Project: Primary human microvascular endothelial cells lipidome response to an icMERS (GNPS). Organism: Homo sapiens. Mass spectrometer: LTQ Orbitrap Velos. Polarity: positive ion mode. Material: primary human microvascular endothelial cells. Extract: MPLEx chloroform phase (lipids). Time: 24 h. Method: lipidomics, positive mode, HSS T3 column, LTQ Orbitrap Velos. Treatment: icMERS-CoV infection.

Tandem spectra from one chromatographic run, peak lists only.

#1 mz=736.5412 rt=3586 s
663.4312 100
266.2511 62
184.0056 60
227.1499 22
184.9902 14
228.2481 13
551.5341 12
718.6904 8
595.6416 8
675.7155 6
719.6200 5
465.4510 5
693.6005 5
283.0655 5

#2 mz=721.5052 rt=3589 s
184.1436 100
704.8795 57
580.7358 43
607.4388 35
661.7897 29
663.7906 15
606.3755 14
536.5287 14
579.8135 12
437.7570 9
702.8220 9
646.5342 7
402.3513 4
608.5096 4

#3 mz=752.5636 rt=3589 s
392.3471 100
361.3042 22
734.6254 18
364.2409 15
389.3561 6

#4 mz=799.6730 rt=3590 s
184.0493 100
185.0212 11
782.7365 11
757.5692 8
781.7631 5

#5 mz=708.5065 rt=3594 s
607.3912 100
551.3287 72
663.4532 55
495.2654 18
184.0733 4

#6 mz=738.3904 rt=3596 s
266.2841 100
267.2872 92
311.2946 34
294.3147 24
295.3190 18
184.0723 14
607.3862 9
236.2352 8
268.2927 7
189.9693 6
583.4279 6
171.0108 6
729.3630 5
571.9695 5

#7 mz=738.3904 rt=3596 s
695.6858 100
378.4023 92
311.3257 89
482.3386 82
720.7353 71
721.7589 42
665.6780 42
682.6102 41
663.5322 34
703.7574 33
664.5388 23
719.8136 22
678.6960 22
551.5956 22

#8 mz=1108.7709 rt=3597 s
227.2007 100
255.2318 51
283.2632 26
264.2698 7
228.2030 5
133.0848 4

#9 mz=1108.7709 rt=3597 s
1090.8755 100
604.6316 61
928.8209 20
946.7223 17
766.7283 8
622.6701 8
784.6888 4

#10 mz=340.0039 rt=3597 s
340.0049 100
276.0428 44
130.9914 41
196.9833 10
218.9852 4
121.0191 4
91.0084 3
104.0164 3
263.0110 3
105.0240 2
230.0215 2
124.0226 2
216.9894 2

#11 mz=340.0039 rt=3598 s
276.0438 100
263.0734 31
104.1069 21
197.1406 8
219.0392 7
163.1852 7
124.0894 7
321.6964 6
131.0723 5
168.9552 5

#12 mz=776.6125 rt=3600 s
184.0964 100
733.6258 57
591.6474 15
635.6803 10
392.3037 9
758.7395 5

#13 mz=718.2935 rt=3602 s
577.6119 100
184.0835 67
700.7278 23
699.6852 14
379.3913 11
378.2922 9
365.3735 4
392.3363 4

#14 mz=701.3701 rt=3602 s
683.9252 100
684.5537 97
325.2833 74
324.3832 54
641.7399 40
341.8482 19
682.9189 17
645.5378 16
682.1652 14
643.7680 13
326.3846 13
342.9665 12
627.7283 9
327.3656 9

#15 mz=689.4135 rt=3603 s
633.5434 100
671.7535 30
577.4293 8
670.9976 8
632.6773 6
629.6817 6
653.7685 4
672.7654 4

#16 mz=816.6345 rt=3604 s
184.0406 100
631.6934 99
185.0414 25
186.0577 8
773.6221 5
631.0618 5
432.3513 4

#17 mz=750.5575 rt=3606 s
184.1071 100
390.3514 71
663.5367 58
364.2380 26
732.7825 25
387.3690 15
609.6326 15
707.6666 14
565.6934 13
185.1226 11
608.6219 10
690.0594 9
607.4607 9
339.9489 8

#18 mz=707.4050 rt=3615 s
322.0657 100
690.3062 98
351.3589 95
333.3504 26
184.0481 22
651.5580 8
688.8928 6

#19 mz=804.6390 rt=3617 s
184.0448 100
418.3721 21
185.0466 19
760.6602 16
761.6722 12
786.7430 8
387.3308 6
186.0523 5

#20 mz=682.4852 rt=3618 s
664.6808 100
311.3532 71
312.3061 42
396.4173 38
665.6508 35
297.2523 32
626.4839 24
313.3498 20
647.6271 20
341.2582 19
342.3954 18
395.3650 18
646.6456 17
500.1712 12

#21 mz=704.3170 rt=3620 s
392.3174 100
686.7677 26
313.3651 21
184.1371 16
685.8204 11
563.5711 8

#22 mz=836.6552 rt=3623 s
651.5881 100
184.0239 93
777.5829 72
695.6271 16
653.5968 14
818.7222 5

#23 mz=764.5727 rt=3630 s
184.0733 100
102.1275 59
185.0770 22
186.0776 8
295.3185 7
294.3156 7

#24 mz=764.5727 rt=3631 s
579.6462 100
184.0394 76
185.0927 22
721.6260 11
294.3631 10
295.3204 9
746.6664 9
623.6063 7
186.1408 6
579.0120 6
747.7213 5
745.7423 4
663.5561 4

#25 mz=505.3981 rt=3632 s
469.4414 100
151.1588 97
137.1659 94
421.4335 83
193.1761 76
123.1586 75
351.3759 74
337.3638 67
379.4370 60
488.3152 60
323.2422 58
365.4100 57
165.2104 55
486.5832 55

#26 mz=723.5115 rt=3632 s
184.0734 100
373.0425 60
340.0047 59
371.0473 39
372.0496 27
185.0767 27
186.0779 19
349.3475 16
667.4841 12
552.3286 5
336.1746 5
197.8592 5
528.1078 4
327.9771 4

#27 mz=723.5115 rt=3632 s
706.2390 100
664.5370 22
667.5115 15
373.0037 15
371.1109 15
340.0168 11
184.1474 10
372.0981 10
349.3623 8
704.7146 7
678.4593 6
663.6765 6
594.2524 5
622.2825 5

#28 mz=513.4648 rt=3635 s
201.1332 100
173.0973 25
496.5276 11
495.4963 10
219.0859 8
243.1558 7
202.1139 5
145.1442 5
457.2873 4

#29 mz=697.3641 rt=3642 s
323.3149 100
680.2787 73
340.1288 31
679.1650 9

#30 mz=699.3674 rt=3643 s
682.1511 100
323.2902 50
325.3805 27
324.3252 25
681.1176 21
305.3723 12
342.0252 11
425.3693 10
475.3908 9
340.0589 9
454.4478 7
426.3715 7
453.3704 7
340.9957 5
